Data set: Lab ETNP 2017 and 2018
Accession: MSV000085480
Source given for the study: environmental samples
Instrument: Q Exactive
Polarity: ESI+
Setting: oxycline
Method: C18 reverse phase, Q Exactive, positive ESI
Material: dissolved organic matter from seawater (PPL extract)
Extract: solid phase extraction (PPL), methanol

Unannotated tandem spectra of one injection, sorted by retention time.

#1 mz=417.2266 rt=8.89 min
(399.256,0.85) (399.215,1.00) (399.172,0.43) (381.245,0.41) (381.203,0.81) (371.221,0.49) (357.208,0.41) (353.212,0.61) (353.171,0.45) (339.197,0.60) (335.200,0.83) (321.184,0.50) (269.154,0.41) (239.144,0.41) (215.144,0.44) (197.132,0.48) (195.117,0.44) (185.133,0.46) (183.116,0.52) (173.096,0.74) (171.117,0.45) (159.117,0.70) (157.101,0.40) (147.117,0.47) (145.101,0.67) (133.101,0.79) (123.080,0.59) (121.101,0.64) (119.085,0.83) (111.080,0.43) (109.065,0.51) (107.086,0.70) (105.070,0.47) (95.086,0.85) (93.070,0.44) (81.070,0.67)

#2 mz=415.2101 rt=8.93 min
(415.209,1.00) (397.242,0.11) (397.194,0.19) (379.188,0.08) (369.207,0.12) (351.194,0.10) (337.179,0.08) (323.164,0.07) (223.112,0.08) (209.132,0.09) (201.127,0.08) (189.127,0.08) (187.112,0.08) (177.091,0.09) (175.148,0.07) (161.096,0.09) (159.116,0.09) (159.081,0.07) (157.102,0.08) (149.096,0.10) (145.101,0.09) (143.085,0.07) (135.117,0.10) (135.081,0.10) (133.101,0.13) (121.102,0.10) (121.065,0.07) (119.085,0.13) (109.101,0.10) (109.064,0.09) (107.086,0.14) (105.070,0.10) (95.085,0.09) (93.070,0.12) (83.086,0.10) (81.070,0.12)

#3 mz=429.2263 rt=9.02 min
(429.232,1.00) (411.215,0.24) (393.206,0.14) (383.221,0.16) (369.207,0.09) (367.226,0.10) (365.211,0.10) (351.196,0.10) (347.201,0.09) (251.143,0.09) (217.122,0.09) (213.127,0.09) (209.133,0.11) (203.106,0.09) (197.132,0.10) (185.133,0.10) (169.102,0.10) (159.118,0.11) (147.081,0.09) (145.101,0.09) (143.086,0.13) (137.060,0.10) (135.117,0.10) (133.101,0.15) (131.085,0.13) (125.096,0.10) (121.101,0.13) (119.086,0.13) (109.101,0.09) (109.065,0.12) (107.086,0.12) (95.086,0.17) (95.049,0.09) (93.070,0.10) (83.049,0.09) (81.070,0.14)

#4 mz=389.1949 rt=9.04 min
(389.193,1.00) (371.222,0.19) (371.184,0.17) (353.212,0.14) (353.174,0.09) (348.155,0.08) (343.227,0.09) (343.190,0.13) (325.217,0.15) (325.179,0.12) (311.163,0.10) (297.185,0.14) (255.175,0.08) (213.128,0.09) (211.113,0.09) (209.132,0.08) (197.133,0.09) (183.117,0.10) (173.133,0.09) (173.096,0.08) (171.117,0.10) (161.097,0.10) (159.117,0.12) (159.080,0.09) (157.101,0.14) (147.117,0.09) (145.101,0.20) (135.080,0.08) (133.101,0.10) (121.101,0.16) (119.086,0.15) (109.101,0.10) (109.065,0.10) (107.086,0.13) (105.070,0.10) (95.086,0.11)

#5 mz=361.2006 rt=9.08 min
(361.199,1.00) (343.191,0.52) (329.173,0.09) (325.216,0.11) (325.180,0.19) (325.144,0.08) (315.230,0.10) (315.196,0.23) (301.180,0.11) (297.184,0.29) (283.169,0.16) (269.190,0.09) (255.138,0.11) (227.106,0.10) (217.123,0.10) (211.149,0.14) (209.133,0.08) (187.112,0.10) (185.132,0.08) (183.117,0.09) (173.132,0.11) (173.096,0.10) (171.116,0.14) (159.117,0.11) (157.101,0.15) (145.101,0.18) (133.101,0.12) (123.117,0.10) (123.081,0.12) (121.101,0.14) (119.086,0.16) (109.101,0.14) (107.086,0.17) (105.070,0.11) (95.085,0.24) (81.070,0.14)

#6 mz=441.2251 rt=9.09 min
(423.261,0.41) (423.210,0.66) (377.247,0.39) (244.119,0.44) (227.108,0.37) (211.112,0.47) (201.127,0.53) (197.132,0.48) (175.111,0.51) (173.132,0.38) (173.096,0.40) (161.096,0.43) (159.117,0.52) (159.081,0.62) (157.102,0.71) (149.096,0.56) (147.116,0.57) (147.081,0.39) (145.101,0.62) (137.096,0.40) (135.117,0.39) (135.080,0.57) (133.101,0.69) (131.086,0.47) (123.081,0.53) (121.101,0.54) (121.065,0.43) (119.086,1.00) (111.080,0.44) (109.101,0.59) (107.085,0.87) (105.070,0.53) (95.086,0.89) (93.070,0.66) (83.049,0.47) (81.070,0.47)

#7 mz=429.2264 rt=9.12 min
(429.232,1.00) (411.216,0.25) (393.206,0.11) (383.222,0.09) (369.205,0.07) (365.212,0.12) (351.197,0.10) (337.217,0.07) (223.113,0.07) (209.133,0.07) (197.132,0.07) (183.117,0.09) (173.133,0.10) (173.096,0.08) (161.096,0.11) (159.117,0.15) (157.101,0.10) (147.080,0.07) (145.102,0.13) (143.085,0.07) (137.060,0.14) (135.080,0.12) (133.101,0.10) (131.086,0.10) (123.081,0.07) (121.101,0.10) (119.085,0.12) (109.101,0.09) (109.065,0.09) (107.086,0.11) (105.070,0.13) (99.044,0.08) (95.049,0.08) (93.070,0.16) (83.049,0.08) (81.070,0.11)

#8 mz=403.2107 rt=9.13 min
(403.208,1.00) (385.238,0.14) (385.198,0.26) (367.227,0.09) (367.189,0.15) (357.207,0.19) (343.190,0.08) (339.231,0.09) (339.195,0.13) (321.185,0.10) (311.202,0.09) (279.174,0.09) (269.153,0.08) (223.148,0.08) (209.133,0.09) (187.148,0.09) (177.091,0.10) (173.132,0.11) (171.117,0.11) (169.101,0.09) (161.096,0.08) (159.117,0.13) (157.101,0.11) (149.096,0.10) (145.101,0.09) (137.060,0.08) (133.101,0.09) (123.080,0.08) (121.101,0.08) (121.065,0.07) (119.086,0.14) (109.065,0.09) (107.086,0.15) (105.070,0.09) (95.086,0.17) (93.070,0.11)

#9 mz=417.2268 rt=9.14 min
(417.232,1.00) (399.257,0.15) (399.215,0.30) (381.206,0.26) (363.196,0.10) (353.212,0.20) (339.195,0.11) (335.200,0.11) (311.200,0.11) (307.204,0.10) (241.159,0.11) (227.144,0.10) (223.148,0.13) (195.118,0.10) (187.112,0.12) (185.133,0.15) (177.091,0.10) (175.112,0.10) (173.096,0.12) (171.117,0.18) (169.101,0.13) (159.117,0.25) (149.096,0.16) (145.101,0.18) (135.117,0.10) (133.101,0.22) (133.028,0.16) (123.080,0.11) (121.101,0.10) (119.086,0.16) (109.101,0.23) (107.086,0.25) (105.070,0.17) (95.086,0.16) (93.070,0.14) (81.070,0.20)

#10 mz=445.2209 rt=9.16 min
(445.217,1.00) (427.249,0.09) (413.195,0.08) (409.236,0.14) (229.121,0.08) (213.128,0.07) (209.133,0.08) (197.133,0.10) (187.148,0.07) (187.112,0.08) (185.132,0.09) (175.112,0.09) (173.096,0.10) (171.117,0.13) (159.117,0.09) (159.081,0.08) (157.101,0.13) (147.117,0.11) (147.081,0.08) (145.101,0.12) (143.086,0.10) (137.096,0.11) (135.116,0.09) (133.101,0.13) (131.085,0.08) (123.080,0.08) (121.101,0.13) (119.086,0.14) (109.101,0.13) (109.065,0.10) (107.086,0.17) (105.070,0.08) (97.065,0.09) (95.086,0.08) (93.070,0.10) (81.070,0.11)

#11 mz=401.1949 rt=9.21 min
(401.193,1.00) (383.223,0.18) (383.182,0.11) (365.211,0.08) (355.228,0.11) (355.190,0.12) (341.212,0.07) (341.175,0.07) (337.217,0.15) (337.180,0.07) (319.205,0.06) (291.176,0.06) (267.175,0.07) (255.174,0.08) (239.144,0.07) (229.123,0.06) (211.149,0.06) (199.112,0.06) (195.117,0.06) (173.096,0.07) (171.117,0.09) (169.102,0.06) (159.117,0.10) (157.101,0.06) (147.080,0.09) (145.101,0.08) (135.117,0.08) (133.101,0.07) (131.086,0.07) (121.101,0.06) (119.086,0.12) (109.101,0.08) (109.065,0.07) (95.086,0.11) (93.070,0.06) (81.070,0.06)

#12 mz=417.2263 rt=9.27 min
(417.231,1.00) (399.215,0.33) (389.124,0.19) (381.205,0.18) (371.222,0.15) (353.212,0.17) (325.216,0.10) (321.185,0.10) (311.201,0.12) (269.154,0.10) (197.132,0.11) (195.117,0.11) (185.133,0.10) (183.117,0.11) (173.133,0.10) (171.117,0.12) (169.102,0.14) (159.117,0.17) (157.101,0.14) (147.117,0.13) (147.080,0.11) (145.101,0.11) (143.086,0.13) (133.101,0.15) (131.086,0.11) (123.080,0.16) (121.101,0.19) (121.065,0.11) (119.086,0.15) (109.101,0.15) (109.065,0.10) (107.086,0.22) (105.070,0.11) (95.086,0.16) (93.070,0.15) (81.070,0.14)

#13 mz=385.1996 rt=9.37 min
(385.199,1.00) (367.229,0.10) (367.191,0.11) (353.173,0.05) (349.215,0.06) (339.232,0.05) (339.196,0.08) (325.179,0.05) (223.149,0.05) (203.180,0.12) (195.138,0.05) (195.117,0.05) (189.164,0.13) (183.117,0.05) (177.165,0.05) (175.148,0.08) (171.117,0.06) (161.133,0.05) (159.117,0.09) (157.101,0.05) (147.117,0.09) (145.101,0.06) (143.085,0.05) (137.096,0.05) (135.117,0.10) (135.081,0.05) (133.102,0.10) (123.117,0.05) (121.101,0.09) (119.086,0.09) (109.101,0.10) (107.086,0.10) (105.070,0.07) (95.086,0.13) (93.070,0.05) (81.070,0.09)

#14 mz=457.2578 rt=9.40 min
(457.263,1.00) (439.250,0.57) (421.237,0.33) (403.227,0.22) (393.243,0.43) (375.233,0.28) (227.143,0.23) (209.133,0.22) (195.117,0.23) (191.106,0.58) (187.112,0.22) (173.096,0.27) (169.101,0.22) (161.096,0.38) (159.117,0.26) (157.101,0.26) (149.096,0.28) (147.117,0.22) (147.080,0.28) (145.101,0.36) (137.096,0.24) (135.080,0.29) (133.102,0.45) (131.086,0.32) (123.081,0.27) (121.101,0.46) (121.065,0.31) (119.086,0.54) (109.101,0.32) (107.086,0.53) (105.070,0.40) (97.065,0.22) (95.086,0.25) (95.049,0.28) (93.070,0.43) (81.070,0.31)

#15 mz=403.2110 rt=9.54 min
(403.208,1.00) (385.241,0.20) (385.194,0.16) (371.182,0.09) (367.227,0.11) (367.190,0.09) (357.206,0.10) (339.232,0.12) (339.196,0.11) (311.201,0.10) (297.186,0.09) (229.123,0.09) (223.149,0.08) (199.112,0.08) (185.133,0.10) (175.112,0.09) (173.133,0.09) (173.096,0.08) (171.117,0.09) (159.117,0.10) (157.101,0.08) (149.096,0.10) (147.080,0.10) (145.101,0.16) (137.096,0.13) (133.101,0.18) (123.081,0.09) (121.101,0.20) (119.086,0.13) (109.101,0.11) (107.086,0.17) (105.070,0.11) (95.086,0.21) (93.070,0.12) (91.054,0.08) (81.070,0.13)

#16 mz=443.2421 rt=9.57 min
(425.272,0.86) (425.230,0.87) (407.219,0.51) (397.239,0.72) (379.225,0.64) (295.169,0.50) (237.164,0.63) (213.128,0.54) (211.149,0.51) (199.112,0.47) (189.128,0.51) (183.117,0.57) (173.133,0.53) (171.117,0.81) (169.101,0.53) (159.117,0.82) (157.102,0.64) (149.133,0.47) (147.117,0.52) (145.101,0.82) (143.086,0.49) (135.117,0.52) (135.081,0.49) (133.101,0.92) (131.085,0.49) (123.080,0.61) (121.101,0.91) (119.086,0.87) (111.081,0.49) (109.101,0.82) (107.086,1.00) (105.070,0.49) (95.086,1.00) (95.049,0.54) (93.070,0.71) (81.070,0.76)

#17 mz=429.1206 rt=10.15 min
(429.121,1.00) (419.207,0.05) (411.254,0.05) (393.238,0.04) (351.233,0.05) (202.097,0.04) (199.149,0.04) (173.132,0.05) (157.100,0.04) (145.102,0.06) (138.860,0.04) (135.081,0.04) (129.054,0.04) (121.102,0.05) (119.085,0.07) (109.101,0.09) (109.065,0.05) (107.085,0.04) (98.984,0.13) (95.086,0.06) (81.070,0.05)

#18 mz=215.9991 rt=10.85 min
(176.106,0.02) (175.097,0.05) (173.989,0.66) (151.939,0.07) (134.071,0.04) (133.930,0.02) (116.036,0.02) (87.977,1.00)

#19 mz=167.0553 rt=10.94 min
(167.056,0.05) (150.103,0.04) (150.066,0.02) (149.045,0.02) (126.103,0.02) (126.066,0.03) (125.082,1.00) (124.087,0.04) (112.087,0.01) (111.092,0.01) (109.076,0.03) (98.072,0.01) (97.076,0.01) (85.077,0.01) (85.040,0.01) (84.056,0.01) (84.045,0.01) (83.061,0.01) (82.066,0.01)

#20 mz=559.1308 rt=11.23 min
(559.131,1.00) (474.202,0.05) (376.085,0.06) (360.068,0.13) (359.066,0.14) (358.069,0.14) (303.058,0.08) (302.060,0.11) (301.059,0.11) (289.003,0.08) (287.006,0.07) (226.063,0.07) (225.061,0.11) (215.960,0.05) (91.057,0.16)

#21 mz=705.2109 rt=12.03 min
(432.088,0.23) (431.088,0.19) (430.089,0.15) (375.077,0.11) (374.103,0.14) (373.101,0.15) (372.102,0.14) (371.101,0.10) (362.026,0.28) (361.026,0.38) (360.029,0.36) (359.028,0.25) (358.069,0.45) (357.068,0.48) (356.070,0.50) (355.070,0.32) (302.060,0.16) (301.059,0.27) (300.061,0.34) (299.060,0.32) (288.007,0.12) (287.007,0.25) (286.010,0.23) (285.009,0.26) (227.041,0.09) (226.043,0.12) (225.062,0.13) (225.043,0.17) (224.064,0.18) (223.064,0.28) (169.052,0.08) (167.055,0.25) (114.073,0.09) (93.054,0.11) (92.056,0.11) (91.057,1.00)

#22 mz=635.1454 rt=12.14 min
(635.145,1.00) (580.167,0.06) (435.944,0.07) (421.028,0.05) (299.113,0.06) (226.952,0.16) (158.964,0.09) (152.965,0.08) (118.911,0.05) (96.071,0.05) (91.871,0.06) (90.977,0.09) (87.977,0.11) (85.081,0.05)

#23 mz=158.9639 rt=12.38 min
(150.066,0.01) (136.051,0.10) (135.982,0.01) (133.051,0.01) (132.056,0.05) (118.040,0.09) (109.040,0.04) (107.061,0.01) (103.095,0.01) (100.076,0.03) (91.029,0.02) (90.977,1.00) (77.014,0.08)

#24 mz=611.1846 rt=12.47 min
(571.451,0.03) (419.995,0.11) (418.994,0.10) (416.035,0.05) (394.046,0.03) (374.082,0.21) (373.082,0.13) (356.071,1.00) (355.070,0.59) (345.976,0.08) (344.978,0.04) (304.021,0.05) (303.020,0.08) (300.063,0.28) (299.062,0.37) (286.010,0.33) (285.010,0.43) (283.262,0.04) (272.836,0.03) (269.980,0.04) (268.978,0.07) (240.096,0.28) (239.095,0.50) (235.734,0.03) (225.042,0.03) (222.085,0.06) (221.084,0.10) (173.928,0.03) (168.055,0.07) (167.056,0.31) (149.045,0.08) (114.073,0.08) (92.057,0.09) (91.057,0.92)

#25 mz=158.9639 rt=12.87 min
(150.066,0.01) (136.051,0.13) (132.056,0.05) (118.040,0.09) (113.071,0.01) (109.040,0.03) (100.076,0.03) (91.029,0.02) (90.977,1.00) (77.014,0.07)

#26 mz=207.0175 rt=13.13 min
(207.018,0.03) (190.097,0.02) (184.002,0.15) (166.098,0.01) (165.991,0.07) (165.113,0.02) (156.991,0.13) (155.975,0.01) (148.087,0.02) (142.975,0.01) (139.988,0.01) (138.980,0.02) (133.975,0.45) (116.972,0.07) (115.964,1.00) (102.956,0.01) (84.946,0.01)

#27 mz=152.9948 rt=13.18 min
(152.995,0.08) (140.975,0.11) (138.980,0.02) (136.050,0.01) (135.970,0.18) (133.974,0.04) (130.017,0.04) (129.979,0.40) (127.989,0.03) (126.972,0.01) (121.023,0.02) (118.967,0.06) (117.959,0.28) (115.964,0.06) (113.964,0.01) (112.018,0.49) (111.968,0.83) (111.020,0.06) (110.016,0.02) (109.019,0.07) (107.086,0.01) (107.013,0.02) (106.963,0.05) (102.022,0.02) (101.011,0.13) (100.014,0.30) (98.017,0.08) (98.007,0.53) (97.010,0.08) (91.009,0.02) (89.002,1.00) (88.952,0.20) (88.023,0.03) (88.004,0.16) (79.997,0.07) (78.999,0.01)
